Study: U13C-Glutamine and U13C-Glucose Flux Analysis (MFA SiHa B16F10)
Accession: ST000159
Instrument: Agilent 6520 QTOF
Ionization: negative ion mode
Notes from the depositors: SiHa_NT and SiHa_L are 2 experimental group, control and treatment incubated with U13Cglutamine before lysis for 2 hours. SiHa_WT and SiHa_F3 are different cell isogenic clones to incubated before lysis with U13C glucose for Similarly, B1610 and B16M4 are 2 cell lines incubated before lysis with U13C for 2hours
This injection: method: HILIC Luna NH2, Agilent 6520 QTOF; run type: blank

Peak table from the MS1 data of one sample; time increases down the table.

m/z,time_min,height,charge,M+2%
360.940,18.35,1.3e3,-,-
276.883,18.35,1.0e3,-,-
263.105,18.37,1.4e3,-,-
596.830,18.38,1.9e3,-,-
286.914,18.38,1.6e3,-,-
304.173,18.38,1.5e3,-,-
288.945,18.40,1.3e3,-,-
362.905,18.42,1.1e3,-,-
477.292,18.43,1.1e3,-,-
417.276,18.43,9.2e2,-,-
683.791,18.45,1.6e3,-,-
309.511,18.45,1.1e3,-,-
443.870,18.45,9.8e2,-,-
116.966,18.47,1.6e3,-,-
806.988,18.47,1.4e3,-,-
476.305,18.47,1.1e3,-,-
455.837,18.48,2.1e3,-,-
701.801,18.48,1.3e3,-,-
275.885,18.48,1.3e3,-,-
276.880,18.48,9.2e2,-,-
742.070,18.50,1.8e3,-,-
640.786,18.50,1.1e3,1,-
277.125,18.50,1.1e3,-,-
595.826,18.50,1.0e3,-,-
211.080,18.52,1.4e3,-,-
288.949,18.52,1.4e3,-,-
318.152,18.53,1.8e3,-,-
320.164,18.53,9.7e2,-,-
208.073,18.55,1.9e3,-,-
562.852,18.55,1.5e3,-,-
116.964,18.55,1.5e3,-,-
361.191,18.55,1.4e3,-,-
176.931,18.55,9.7e2,-,-
494.939,18.57,1.1e3,-,-
314.897,18.57,9.7e2,-,-
254.911,18.58,9.6e2,-,-
304.171,18.60,1.4e3,-,-
362.906,18.62,1.2e3,-,-
460.968,18.62,1.1e3,-,-
320.891,18.62,1.1e3,-,-
177.042,18.63,2.0e3,-,-
418.252,18.63,1.4e3,-,-
297.019,18.63,1.4e3,-,-
360.938,18.63,1.1e3,-,-
129.021,18.63,1.0e3,-,-
438.892,18.63,1.0e3,-,-
486.870,18.63,9.4e2,-,-
350.917,18.63,9.4e2,-,-
193.057,18.65,1.9e3,-,-
286.916,18.65,1.7e3,-,-
484.892,18.65,1.5e3,-,-
491.298,18.65,1.0e3,-,-
361.911,18.65,1.0e3,-,-
196.997,18.67,2.0e3,-,-
129.023,18.67,9.7e2,-,-
562.858,18.68,1.3e3,-,-
408.890,18.68,1.2e3,-,-
147.031,18.68,9.8e2,-,-
502.927,18.70,1.8e3,-,-
270.948,18.72,1.3e3,-,-
448.267,18.72,1.3e3,-,-
580.903,18.72,1.2e3,-,-
378.995,18.72,1.2e3,-,-
345.018,18.72,1.1e3,-,-
438.901,18.72,1.1e3,-,-
363.210,18.73,9.3e2,-,-
287.967,18.75,1.3e3,-,-
522.901,18.75,1.1e3,-,-
275.886,18.77,1.3e3,-,-
390.248,18.77,9.2e2,-,-
365.941,18.78,1.7e3,-,-
348.923,18.78,1.1e3,-,-
353.866,18.80,1.3e3,-,-
304.923,18.80,1.3e3,-,-
494.946,18.80,1.1e3,-,-
157.128,18.80,9.8e2,-,-
486.876,18.80,9.6e2,-,-
217.106,18.80,9.4e2,-,-
276.881,18.82,9.7e2,-,-
494.940,18.83,1.2e3,-,-
561.843,18.83,1.1e3,-,-
503.844,18.85,9.9e2,-,-
291.105,18.87,1.1e3,-,-
287.964,18.87,1.0e3,-,-
211.081,18.88,1.4e3,-,-
289.058,18.88,1.4e3,-,-
235.114,18.88,1.3e3,-,-
252.927,18.88,1.2e3,-,-
168.967,18.88,1.1e3,-,-
270.942,18.90,1.8e3,-,-
198.958,18.90,1.7e3,-,-
146.032,18.90,1.3e3,-,-
233.047,18.90,1.3e3,-,-
320.892,18.90,1.1e3,-,-
460.971,18.92,1.2e3,-,-
417.265,18.92,1.2e3,-,-
397.046,18.92,1.1e3,-,-
448.990,18.93,1.2e3,-,-
390.968,18.93,1.1e3,-,-
255.236,18.93,9.9e2,-,-
620.824,18.93,9.8e2,-,-
473.291,18.97,1.6e3,-,-
956.975,18.97,1.2e3,-,-
209.071,18.97,1.2e3,-,-
478.841,18.97,1.1e3,-,-
465.287,18.97,1.1e3,-,-
334.145,18.97,1.0e3,-,-
116.966,18.98,1.9e3,-,-
276.933,18.98,1.3e3,-,-
443.882,18.98,1.1e3,-,-
478.848,18.98,1.0e3,-,-
447.277,19.00,1.9e3,-,-
381.908,19.02,1.8e3,-,-
361.193,19.02,1.7e3,-,-
463.276,19.02,1.5e3,-,-
516.850,19.02,1.3e3,-,-
490.808,19.02,1.3e3,-,-
340.897,19.02,1.1e3,-,-
202.058,19.02,9.5e2,-,-
437.290,19.02,9.5e2,-,-
603.824,19.03,1.3e3,-,-
347.213,19.03,1.2e3,-,-
233.053,19.03,1.2e3,-,-
294.001,19.03,1.2e3,-,-
640.794,19.03,1.1e3,-,-
465.294,19.03,9.9e2,-,-
150.941,19.03,9.5e2,-,-
261.128,19.05,2.0e3,-,-
265.149,19.05,1.2e3,-,-
377.191,19.05,1.2e3,-,-
256.968,19.05,1.1e3,-,-
595.827,19.07,1.4e3,-,-
300.969,19.07,1.1e3,-,-
297.033,19.07,1.1e3,-,-
553.820,19.07,1.1e3,-,-
157.128,19.07,1.1e3,-,-
330.909,19.07,1.1e3,-,-
664.783,19.07,1.0e3,-,-
291.102,19.07,9.9e2,-,-
272.940,19.07,9.9e2,-,-
433.292,19.08,1.7e3,-,-
607.382,19.08,1.4e3,-,-
494.947,19.08,9.8e2,-,-
459.309,19.10,1.8e3,-,-
491.297,19.10,1.2e3,-,-
168.968,19.10,1.0e3,-,-
438.966,19.12,1.4e3,-,-
137.940,19.15,1.8e3,-,-
353.864,19.15,1.6e3,-,-
561.847,19.15,1.4e3,-,-
397.048,19.15,1.3e3,-,-
643.361,19.15,1.0e3,-,-
295.895,19.15,9.7e2,-,-
275.885,19.17,1.7e3,-,-
489.297,19.17,1.3e3,-,-
256.964,19.17,1.0e3,-,-
300.974,19.17,9.7e2,-,-
211.084,19.18,1.2e3,-,-
371.982,19.18,9.6e2,-,-
254.908,19.20,9.7e2,-,-
320.892,19.22,1.1e3,-,-
150.938,19.22,1.1e3,-,-
248.975,19.23,1.6e3,-,-
360.935,19.23,1.2e3,-,-
521.846,19.23,1.2e3,-,-
559.813,19.23,1.2e3,-,-
404.235,19.25,1.5e3,-,-
334.147,19.25,1.4e3,-,-
494.941,19.25,1.0e3,-,-
462.970,19.27,1.0e3,-,-
581.367,19.27,9.8e2,-,-
406.248,19.28,1.1e3,-,-
195.908,19.28,1.0e3,-,-
226.948,19.28,9.7e2,-,-
438.895,19.30,1.4e3,-,-
261.128,19.30,1.4e3,-,-
276.934,19.30,1.4e3,-,-
605.817,19.30,1.2e3,-,-
417.273,19.30,1.1e3,-,-
347.214,19.30,9.8e2,-,-
699.387,19.30,9.6e2,-,-
322.935,19.30,9.3e2,-,-
479.297,19.32,1.1e3,-,-
390.248,19.32,9.5e2,-,-
554.820,19.32,9.3e2,-,-
196.998,19.33,2.0e3,-,-
304.173,19.33,1.4e3,-,-
648.814,19.33,9.9e2,-,-
317.895,19.35,1.8e3,-,-
330.912,19.35,1.2e3,-,-
361.909,19.35,1.0e3,-,-
625.822,19.35,9.9e2,-,-
360.938,19.37,1.6e3,-,-
535.328,19.37,9.6e2,-,-
261.131,19.38,1.6e3,-,-
289.067,19.38,1.2e3,-,-
371.976,19.38,1.0e3,-,-
357.999,19.40,1.2e3,-,-
504.001,19.40,1.1e3,-,-
314.898,19.40,1.0e3,-,-
498.868,19.40,9.2e2,-,-
561.847,19.42,1.6e3,-,-
233.052,19.42,1.4e3,-,-
210.929,19.42,1.3e3,-,-
702.802,19.42,1.3e3,-,-
254.911,19.42,9.6e2,-,-
431.839,19.42,9.5e2,-,-
198.960,19.43,1.4e3,-,-
318.152,19.43,1.4e3,-,-
345.015,19.43,1.3e3,-,-
211.078,19.43,1.2e3,-,-
448.989,19.45,1.4e3,-,-
289.062,19.45,1.3e3,-,-
598.826,19.45,1.1e3,-,-
320.168,19.45,9.6e2,-,-
382.906,19.47,1.6e3,-,-
576.830,19.47,9.7e2,-,-
642.924,19.47,9.2e2,-,-
270.943,19.48,1.3e3,-,-
291.104,19.48,1.1e3,-,-
522.843,19.48,1.0e3,-,-
438.965,19.50,1.5e3,-,-
463.279,19.50,1.2e3,-,-
880.023,19.50,9.9e2,-,-
539.946,19.50,9.7e2,-,-
271.102,19.53,2.1e3,-,-
491.306,19.55,1.1e3,-,-
459.834,19.55,9.6e2,-,-
177.039,19.58,1.8e3,-,-
483.887,19.58,1.4e3,-,-
742.761,19.58,1.1e3,-,-
255.237,19.58,1.0e3,-,-
295.892,19.58,1.0e3,-,-
400.864,19.60,1.4e3,-,-
340.899,19.60,1.3e3,-,-
235.113,19.60,1.3e3,-,-
553.821,19.60,1.2e3,-,-
288.950,19.60,1.2e3,-,-
554.817,19.60,1.1e3,-,-
294.992,19.62,1.5e3,-,-
361.196,19.62,1.4e3,-,-
519.330,19.62,1.3e3,-,-
363.207,19.62,9.9e2,-,-
537.951,19.62,9.9e2,-,-
561.841,19.63,1.6e3,-,-
276.936,19.63,1.4e3,-,-
233.048,19.63,1.3e3,-,-
477.294,19.63,1.2e3,-,-
361.192,19.65,1.5e3,-,-
516.852,19.65,1.4e3,-,-
276.882,19.65,1.3e3,-,-
217.104,19.65,1.2e3,-,-
168.965,19.65,1.2e3,-,-
478.840,19.65,1.2e3,-,-
734.772,19.65,1.0e3,-,-
623.374,19.65,9.5e2,-,-
208.074,19.67,2.1e3,-,-
443.874,19.67,1.4e3,-,-
356.003,19.67,1.3e3,-,-
594.782,19.68,1.5e3,-,-
210.932,19.70,1.1e3,-,-
377.190,19.70,1.1e3,-,-
255.234,19.70,1.0e3,-,-
865.743,19.70,1.0e3,-,-
643.355,19.70,9.2e2,-,-
476.301,19.70,9.2e2,-,-
138.938,19.72,2.0e3,-,-
404.235,19.72,1.4e3,-,-
787.766,19.72,1.2e3,-,-
199.000,19.72,1.0e3,-,-
597.828,19.73,1.5e3,-,-
176.932,19.73,1.2e3,-,-
289.061,19.73,1.1e3,-,-
742.756,19.73,1.1e3,-,-
406.248,19.73,1.0e3,-,-
522.933,19.73,9.6e2,-,-
647.829,19.73,9.3e2,-,-
208.938,19.75,1.8e3,-,-
664.788,19.75,1.2e3,-,-
319.891,19.77,1.7e3,-,-
354.857,19.77,1.6e3,-,-
521.852,19.78,1.9e3,1,-
420.094,19.78,1.8e3,-,-
658.795,19.78,1.5e3,-,-
516.845,19.78,1.3e3,-,-
491.303,19.78,1.1e3,-,-
462.969,19.78,1.1e3,-,-
354.956,19.78,1.1e3,-,-
256.964,19.78,1.1e3,-,-
459.974,19.78,1.0e3,-,-
449.291,19.80,2.0e3,-,-
276.884,19.80,1.6e3,-,-
418.248,19.80,1.1e3,-,-
421.866,19.80,9.9e2,-,-
461.290,19.82,1.8e3,-,-
459.311,19.82,1.7e3,-,-
581.817,19.82,1.6e3,-,-
198.957,19.82,1.4e3,-,-
431.837,19.82,1.3e3,-,-
503.841,19.82,1.1e3,-,-
358.991,19.82,9.8e2,-,-
417.271,19.83,1.1e3,-,-
478.847,19.83,1.1e3,-,-
640.788,19.85,1.6e3,-,-
350.917,19.85,1.3e3,-,-
297.030,19.85,1.2e3,-,-
563.855,19.85,1.1e3,-,-
252.929,19.85,1.1e3,-,-
538.947,19.87,1.8e3,-,-
334.149,19.87,1.5e3,-,-
705.993,19.90,1.3e3,-,-
422.866,19.93,1.7e3,-,-
294.994,19.93,1.5e3,-,-
276.931,19.93,1.3e3,-,-
438.892,19.95,1.8e3,-,-
403.559,19.95,1.5e3,-,-
314.890,19.95,1.0e3,-,-
489.292,19.95,9.9e2,-,-
277.125,19.97,1.3e3,-,-
698.783,19.97,9.9e2,-,-
354.958,19.97,9.4e2,-,-
437.973,19.98,1.4e3,-,-
640.793,19.98,1.3e3,-,-
317.894,20.00,1.7e3,-,-
295.896,20.00,1.0e3,-,-
272.885,20.02,1.8e3,-,-
443.876,20.02,1.5e3,-,-
320.167,20.02,9.2e2,-,-
208.072,20.05,1.7e3,-,-
340.984,20.05,1.2e3,-,-
542.868,20.05,1.1e3,-,-
330.914,20.05,9.9e2,-,-
576.829,20.05,9.3e2,-,-
666.829,20.07,9.4e2,-,-
233.048,20.08,1.1e3,-,-
463.274,20.10,1.1e3,-,-
270.942,20.10,9.6e2,-,-
133.002,20.10,9.3e2,-,-
202.057,20.12,1.0e3,-,-
438.887,20.13,1.6e3,-,-
432.837,20.15,1.0e3,-,-
522.846,20.15,9.5e2,-,-
198.997,20.15,9.4e2,-,-
465.287,20.17,1.0e3,-,-
666.819,20.17,9.5e2,-,-
285.097,20.18,1.7e3,-,-
734.772,20.18,1.2e3,-,-
291.107,20.18,1.2e3,-,-
286.918,20.20,1.2e3,-,-
176.932,20.20,1.1e3,-,-
664.795,20.20,1.1e3,-,-
248.977,20.22,1.4e3,-,-
340.982,20.22,1.1e3,-,-
702.800,20.23,1.4e3,-,-
254.910,20.23,1.3e3,-,-
288.953,20.23,1.0e3,-,-
270.946,20.23,9.7e2,-,-
319.892,20.25,1.7e3,-,-
360.939,20.25,1.4e3,-,-
461.287,20.25,1.4e3,-,-
498.864,20.25,1.0e3,-,-
356.003,20.25,1.0e3,-,-
473.293,20.27,1.7e3,-,-
620.826,20.27,1.4e3,-,-
350.917,20.28,1.2e3,-,-
503.836,20.28,9.1e2,-,-
442.020,20.30,1.8e3,-,-
419.012,20.30,1.4e3,-,-
354.962,20.30,1.1e3,-,-
363.207,20.30,1.1e3,-,-
907.751,20.30,1.0e3,-,-
598.826,20.32,1.3e3,-,-
680.798,20.32,1.0e3,-,-
716.761,20.32,9.4e2,-,-
235.114,20.33,1.3e3,-,-
489.292,20.33,1.2e3,-,-
459.834,20.33,1.1e3,-,-
255.238,20.35,1.0e3,-,-
175.959,20.35,9.8e2,-,-
478.841,20.37,1.2e3,-,-
419.086,20.37,1.1e3,-,-
272.947,20.37,9.7e2,-,-
516.852,20.38,1.7e3,-,-
421.868,20.38,1.1e3,-,-
551.825,20.38,9.3e2,-,-
330.997,20.40,1.6e3,-,-
647.823,20.40,1.4e3,-,-
563.859,20.40,1.0e3,-,-
272.887,20.42,1.9e3,-,-
372.974,20.42,1.5e3,-,-
199.000,20.42,1.1e3,-,-
313.903,20.42,1.0e3,-,-
157.126,20.42,1.0e3,-,-
420.235,20.42,9.8e2,-,-
521.849,20.43,2.1e3,-,-
276.883,20.43,1.6e3,-,-
461.292,20.43,1.5e3,-,-
483.887,20.45,1.8e3,-,-
449.293,20.45,1.7e3,-,-
433.295,20.45,1.7e3,-,-
